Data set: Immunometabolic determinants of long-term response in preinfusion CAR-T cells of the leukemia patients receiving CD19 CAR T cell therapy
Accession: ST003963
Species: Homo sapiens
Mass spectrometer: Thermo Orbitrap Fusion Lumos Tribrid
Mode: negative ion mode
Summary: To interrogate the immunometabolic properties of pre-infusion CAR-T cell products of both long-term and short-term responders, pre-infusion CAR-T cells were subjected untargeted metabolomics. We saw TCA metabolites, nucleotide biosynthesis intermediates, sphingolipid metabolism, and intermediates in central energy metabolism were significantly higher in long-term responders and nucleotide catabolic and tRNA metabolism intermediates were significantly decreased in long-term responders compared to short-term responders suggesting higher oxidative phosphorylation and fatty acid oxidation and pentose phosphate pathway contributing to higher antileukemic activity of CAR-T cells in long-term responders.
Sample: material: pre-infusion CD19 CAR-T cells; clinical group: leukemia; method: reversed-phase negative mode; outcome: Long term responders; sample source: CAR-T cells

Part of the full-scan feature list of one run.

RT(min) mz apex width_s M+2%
3.24 380.982 7.3e4 8 -
3.24 353.990 6.1e4 8 -
3.24 329.005 6.0e4 8 -
3.24 447.928 5.3e4 8 -
3.25 201.686 8.3e4 7 -
3.26 187.861 5.3e4 65 -
3.27 117.019 9.7e4 15 -
3.31 115.921 1.0e5 37 -
3.36 276.018 5.8e4 5 -
3.41 146.939 3.4e5 84 -
3.41 111.020 9.4e4 3 -
3.44 121.045 1.5e5 6 -
3.44 202.058 8.5e4 13 -
3.47 131.035 9.1e4 72 -
3.48 202.090 2.0e5 16 -
3.51 118.927 5.0e4 4 -
3.53 202.055 1.0e5 13 -
3.53 117.019 9.0e4 4 -
3.53 202.474 5.0e4 10 -
3.54 633.127 1.9e5 7 13
3.55 664.057 8.9e4 6 17
3.55 655.109 5.1e4 6 -
3.56 202.058 1.1e5 5 -
3.58 111.020 9.7e4 9 -
3.59 383.115 5.9e4 5 -
3.61 111.020 9.7e4 6 -
3.61 201.685 5.5e4 17 -
3.62 321.050 3.4e5 7 -
3.62 158.979 6.3e4 85 -
3.65 125.873 1.6e5 2 -
3.66 235.944 8.3e4 5 -
3.66 281.950 7.0e4 5 -
3.66 225.916 5.6e4 6 -
3.67 253.955 5.0e4 5 -
3.72 125.873 1.7e5 5 -
3.72 121.045 1.3e5 11 -
3.72 111.020 9.5e4 2 -
3.75 117.019 9.3e4 8 -
3.75 102.949 6.8e4 84 -
3.78 202.058 8.6e4 6 -
3.80 198.938 2.1e5 82 -
3.82 117.019 1.1e5 5 -
3.90 127.870 1.3e5 30 -
3.91 122.025 9.4e4 8 -
3.92 112.999 2.3e5 77 -
3.92 125.873 1.9e5 11 -
3.92 121.045 1.4e5 8 -
3.92 209.834 1.3e5 42 -
3.93 160.842 1.5e5 72 -
3.93 162.839 1.4e5 72 -
3.95 202.473 8.1e4 3 -
3.95 201.682 7.3e4 12 -
3.96 202.089 3.6e5 2 -
3.96 202.061 3.1e5 4 -
3.96 202.099 1.7e5 4 -
3.96 117.019 1.5e5 6 -
3.96 128.035 1.3e5 66 -
3.96 115.921 8.7e4 20 -
3.96 397.032 7.1e4 3 -
3.96 150.042 7.1e4 3 -
3.96 601.249 6.0e4 2 -
3.96 913.289 5.2e4 3 -
3.97 557.137 3.2e5 2 -
3.97 994.314 2.5e5 3 -
3.97 303.051 2.3e5 3 -
3.97 202.096 2.1e5 6 -
3.97 325.033 1.6e5 3 -
3.97 121.045 1.6e5 6 -
3.97 971.312 1.5e5 3 -
3.97 391.939 1.4e5 4 67
3.97 588.067 1.4e5 2 -
3.97 330.070 1.4e5 3 -
3.97 550.166 1.3e5 2 -
3.97 365.051 1.3e5 2 -
3.97 401.968 1.2e5 3 23
3.97 201.686 1.1e5 4 -
3.97 350.072 9.8e4 3 -
3.97 718.096 9.7e4 3 -
3.97 751.234 9.7e4 3 -
3.97 366.999 9.7e4 3 -
3.97 364.119 9.4e4 3 -
3.97 202.047 8.1e4 6 -
3.97 403.049 8.1e4 4 -
3.97 305.048 8.0e4 2 -
3.97 687.166 7.8e4 3 -
3.97 352.052 6.9e4 3 -
3.97 572.148 6.6e4 2 -
3.97 625.125 6.6e4 2 -
3.97 202.106 6.5e4 3 -
3.97 479.984 6.2e4 3 -
3.97 427.007 6.2e4 3 -
3.97 387.033 5.8e4 3 -
3.97 312.095 5.6e4 3 -
3.97 415.005 5.3e4 3 -
3.98 202.058 2.2e5 7 -
3.98 165.149 2.0e5 3 -
3.98 306.077 1.8e5 3 -
3.98 202.102 1.0e5 3 -
3.98 272.089 8.6e4 3 -
3.98 477.015 8.5e4 3 -
3.98 202.476 8.5e4 3 -
3.98 328.059 7.3e4 3 -
3.98 116.035 6.4e4 200 -
3.98 478.022 5.1e4 3 -
3.99 359.997 6.2e4 3 -
4.00 200.004 6.0e4 3 -
4.01 257.819 7.5e4 12 -
4.02 283.069 3.1e5 3 -
4.02 486.221 1.2e5 3 -
4.02 462.067 1.2e5 6 -
4.03 112.999 2.4e5 32 -
4.03 117.019 2.0e5 16 -
4.03 127.015 1.3e5 16 -
4.03 147.030 6.4e4 9 -
4.04 129.019 1.5e5 73 -
4.05 197.809 3.8e5 9 -
4.05 186.078 1.8e5 3 -
4.05 125.873 1.7e5 5 -
4.05 199.806 1.7e5 9 -
4.06 205.839 3.9e5 10 -
4.06 195.812 2.8e5 9 -
4.06 209.834 1.2e5 10 -
4.06 127.870 1.2e5 9 -
4.07 174.956 3.1e5 94 -
4.07 217.866 2.8e5 10 -
4.07 157.863 1.4e5 10 -
4.08 215.869 3.9e5 10 -
4.08 207.836 3.7e5 10 -
4.08 159.860 7.4e4 10 -
4.08 206.972 5.2e4 83 -
4.09 111.020 8.6e4 17 -
4.12 121.045 1.4e5 3 -
4.13 706.137 3.3e5 4 7
4.13 125.873 1.6e5 4 -
4.13 376.119 8.5e4 3 -
4.13 759.049 8.3e4 4 11
4.14 377.084 1.6e5 5 -
4.14 365.136 5.3e4 3 -
4.18 378.135 2.8e5 3 -
4.18 131.035 2.9e5 13 -
4.18 129.020 1.6e5 4 -
4.18 121.045 1.5e5 4 -
4.18 117.929 1.4e5 6 -
4.18 161.046 1.3e5 194 -
4.18 127.015 1.1e5 12 -
4.18 141.913 1.1e5 2 -
4.18 300.977 1.1e5 5 -
4.18 122.025 9.8e4 11 -
4.18 127.040 9.3e4 7 -
4.18 111.020 9.1e4 4 -
4.18 175.062 8.9e4 5 -
4.18 278.115 6.8e4 2 -
4.18 189.077 6.2e4 5 -
4.18 187.062 6.0e4 5 -
4.18 147.067 5.9e4 6 -
4.18 447.127 5.9e4 4 -
4.18 544.068 5.8e4 4 -
4.18 613.148 5.5e4 4 -
4.18 202.106 5.5e4 6 -
4.18 382.101 5.2e4 3 -
4.18 410.050 5.2e4 4 -
4.18 290.948 5.0e4 5 -
4.19 123.947 3.5e5 4 -
4.19 233.063 2.9e5 4 -
4.19 181.070 2.4e5 3 -
4.19 266.008 2.2e5 4 -
4.19 295.033 1.9e5 4 -
4.19 499.070 1.8e5 4 26
4.19 352.009 1.5e5 4 -
4.19 247.998 1.4e5 5 -
4.19 506.162 1.4e5 2 -
4.19 148.049 1.3e5 4 -
4.19 319.014 1.3e5 5 -
4.19 254.008 1.2e5 3 -
4.19 173.046 1.2e5 5 -
4.19 618.140 1.1e5 3 -
4.19 472.086 1.1e5 3 26
4.19 202.099 1.1e5 6 -
4.19 715.234 1.1e5 2 -
4.19 197.066 1.1e5 4 -
4.19 664.145 1.0e5 3 -
4.19 384.070 1.0e5 4 -
4.19 586.129 1.0e5 4 34
4.19 420.046 9.5e4 4 -
4.19 421.054 9.4e4 5 -
4.19 498.063 9.3e4 5 -
4.19 251.992 9.0e4 3 -
4.19 435.079 8.9e4 3 -
4.19 103.920 8.7e4 4 -
4.19 567.204 8.5e4 3 -
4.19 353.140 8.5e4 3 -
4.19 392.114 8.5e4 3 -
4.19 594.163 7.9e4 3 -
4.19 548.157 7.7e4 2 -
4.19 439.091 7.7e4 3 -
4.19 714.240 7.6e4 2 -
4.19 279.056 7.4e4 4 -
4.19 429.087 7.2e4 3 -
4.19 265.000 7.0e4 5 -
4.19 215.075 6.9e4 3 -
4.19 355.116 6.5e4 4 -
4.19 255.979 6.3e4 4 -
4.19 549.150 6.3e4 2 -
4.19 201.352 6.2e4 3 -
4.19 202.809 6.0e4 4 -
4.19 482.046 5.8e4 4 -
4.19 428.080 5.8e4 4 -
4.19 595.156 5.5e4 3 -
4.19 237.005 5.5e4 2 -
4.19 189.992 5.4e4 2 -
4.19 567.057 5.2e4 4 28
4.19 687.281 5.2e4 2 -
4.22 135.051 7.0e4 22 -
4.23 309.998 2.1e5 6 -
4.23 129.020 1.5e5 7 -
4.23 202.475 8.0e4 8 -
4.23 117.056 6.6e4 9 -
4.23 143.035 6.5e4 24 -
4.23 356.004 5.9e4 6 -
4.23 313.006 5.3e4 6 -
4.24 146.966 1.7e5 8 -
4.26 126.905 1.1e5 131 -
4.26 115.921 8.3e4 9 -
4.27 117.929 1.2e5 3 -
4.28 215.869 3.2e5 4 -
4.28 189.149 2.5e5 3 -
4.28 225.898 2.1e5 6 -
4.28 217.866 2.0e5 5 -
4.28 125.873 1.5e5 5 -
4.28 198.938 1.2e5 7 -
4.28 127.870 8.9e4 5 -
4.28 135.902 7.5e4 6 -
4.28 233.931 7.5e4 7 -
4.28 227.895 7.2e4 5 -
4.28 219.846 7.2e4 5 -
4.28 239.903 6.8e4 5 -
4.28 307.856 6.1e4 9 -
4.29 190.929 3.1e5 15 12
4.29 207.836 2.2e5 5 -
4.29 146.939 2.2e5 15 -
4.29 205.839 2.2e5 5 -
4.29 218.103 2.1e5 3 -
4.29 160.842 1.1e5 6 -
4.29 209.834 6.7e4 5 -
4.29 257.819 5.9e4 5 -
4.29 255.822 5.6e4 5 -
4.30 162.839 1.1e5 6 -
4.30 157.863 9.0e4 5 -
4.30 352.854 8.4e4 6 -
4.30 159.860 5.8e4 5 -
4.31 472.159 1.5e5 3 -
4.32 111.020 8.3e4 13 -
4.34 202.099 1.2e5 3 -
4.36 128.036 7.9e4 2 -
4.38 197.809 3.6e5 3 -
4.38 195.812 2.6e5 3 -
4.38 199.807 1.4e5 3 -
4.38 117.020 8.6e4 3 -
4.41 202.058 1.1e5 13 -
4.41 117.019 8.5e4 2 -
4.42 121.045 1.2e5 3 -
4.42 129.020 6.7e4 6 -
4.42 199.008 6.3e4 4 -
4.43 122.025 8.2e4 9 -
4.46 126.905 1.6e5 8 -
4.49 126.905 1.5e5 2 -
4.49 369.095 7.9e4 6 -
4.50 250.996 3.5e5 5 8
4.50 325.131 3.2e5 3 -
4.50 357.068 3.0e5 3 -
4.50 167.066 2.9e5 3 -
4.50 347.113 2.6e5 5 -
4.50 120.057 2.2e5 3 -
4.50 341.096 1.7e5 3 -
4.50 530.120 1.7e5 3 -
4.50 219.058 1.6e5 5 -
4.50 379.050 1.6e5 5 -
4.50 277.933 1.3e5 6 -
4.50 233.993 1.0e5 5 -
4.50 133.060 9.7e4 3 -
4.50 151.326 9.4e4 2 -
4.50 165.050 8.8e4 3 -
4.50 269.970 8.8e4 4 -
4.50 552.102 8.4e4 4 -
4.50 355.057 8.1e4 3 -
4.50 150.817 7.5e4 3 -
4.50 359.069 7.5e4 3 -
4.50 105.074 7.5e4 3 -
4.50 172.049 6.5e4 5 -
4.50 354.065 5.0e4 3 -
4.51 195.061 5.1e4 3 -
4.52 136.052 5.6e4 5 -
4.53 311.912 2.5e5 6 -
4.53 313.909 2.4e5 5 -
4.53 275.936 2.4e5 5 -
4.53 315.906 8.3e4 6 -
4.54 295.993 1.7e5 7 -
4.54 117.019 9.1e4 8 -
4.56 127.015 1.1e5 13 -
4.56 128.035 9.9e4 12 -
4.56 111.020 9.2e4 6 -
4.57 152.117 1.0e5 3 -
4.60 128.035 9.8e4 3 -
4.61 202.055 5.6e4 3 -
4.62 122.025 9.5e4 7 -
4.63 117.020 1.0e5 5 -
4.63 129.020 7.4e4 12 -
4.64 202.061 1.1e5 37 -
4.65 202.057 6.6e4 13 -
4.69 128.036 1.1e5 8 -
4.69 122.025 1.0e5 9 -
4.69 129.020 8.0e4 33 -
4.70 124.122 7.4e4 3 -
4.72 127.015 1.2e5 9 -
4.72 135.051 7.8e4 173 -
4.73 126.905 3.2e5 65 -
4.73 121.045 1.2e5 268 -
4.74 129.056 6.6e4 14 -
4.76 117.020 1.1e5 6 -
4.76 125.036 5.7e4 15 -
4.81 127.015 1.2e5 8 -
4.82 217.866 6.7e4 101 -
4.84 387.026 1.3e5 4 -
4.84 199.806 1.1e5 32 -
4.84 404.016 5.4e4 4 -
4.85 215.869 9.7e4 102 -
4.86 202.057 8.5e4 12 -
4.87 207.836 1.5e5 73 -
4.88 171.012 1.8e5 4 -
4.88 141.031 9.3e4 74 -
4.88 116.035 7.1e4 129 -
4.89 125.873 5.3e4 86 -
4.92 230.102 2.3e5 4 -
4.93 197.809 2.5e5 26 -
4.93 195.812 1.9e5 25 -
4.93 205.839 1.5e5 75 -
4.93 144.924 5.9e4 69 -
4.93 209.834 5.8e4 47 -
4.94 159.067 2.2e5 7 -
4.94 123.947 5.4e4 96 -
4.95 146.939 2.1e5 122 -
4.95 122.025 1.0e5 22 -
4.98 190.929 3.0e5 131 -
5.04 157.051 8.5e4 33 -
5.06 165.020 1.8e5 11 -
5.06 127.015 1.2e5 17 -
5.06 225.008 6.0e4 3 -
5.07 117.019 1.0e5 20 -
5.08 111.020 1.2e5 168 -
5.12 128.035 1.1e5 24 -
5.14 109.041 9.0e4 26 -
5.15 137.036 8.7e4 104 -
5.16 215.092 7.0e4 12 -
5.18 117.020 1.1e5 251 -
5.22 186.114 2.0e5 3 -
5.22 125.036 8.2e4 61 -
5.25 122.036 6.4e4 59 -
5.25 134.036 5.5e4 62 -
5.26 273.098 1.2e5 5 -
5.30 127.015 1.1e5 8 -
5.30 165.075 6.4e4 3 -
5.31 202.058 1.2e5 9 -
5.31 202.055 5.0e4 5 -
5.33 109.041 9.3e4 40 -
5.34 121.030 1.0e5 53 -
5.35 131.072 8.3e4 16 -
5.38 127.015 1.1e5 145 -
5.44 273.098 1.2e5 5 -
5.49 193.070 3.2e5 3 -
5.56 106.041 9.0e4 62 -
5.58 202.058 1.4e5 8 -
5.59 202.104 6.0e4 3 -
5.59 201.682 5.9e4 3 -
5.60 165.075 2.1e5 3 -
5.60 275.073 1.8e5 3 -
5.61 126.905 2.0e5 7 -
5.61 202.052 6.0e4 4 -
5.62 179.035 6.4e4 6 -
5.63 261.134 8.5e4 3 -
5.65 202.090 2.1e5 10 -
5.66 122.025 1.0e5 152 -
5.66 200.131 8.2e4 3 -
5.67 313.081 1.2e5 3 -
5.67 257.819 6.6e4 146 -
5.68 202.099 6.2e4 10 -
5.69 207.012 1.2e5 3 -
5.69 255.822 7.3e4 82 -
5.70 127.077 1.5e5 5 -
5.70 231.124 5.7e4 3 -
5.71 202.052 6.4e4 13 -
5.72 202.046 5.3e4 7 -
5.76 353.049 1.4e5 4 -
5.76 129.020 7.9e4 177 -
5.81 168.990 6.9e4 35 -
5.82 226.995 1.5e5 44 -
5.83 202.475 6.4e4 21 -
5.83 155.108 6.1e4 5 -
5.84 173.082 2.4e5 4 -
5.84 199.099 1.3e5 6 -
5.85 207.931 1.5e5 131 -
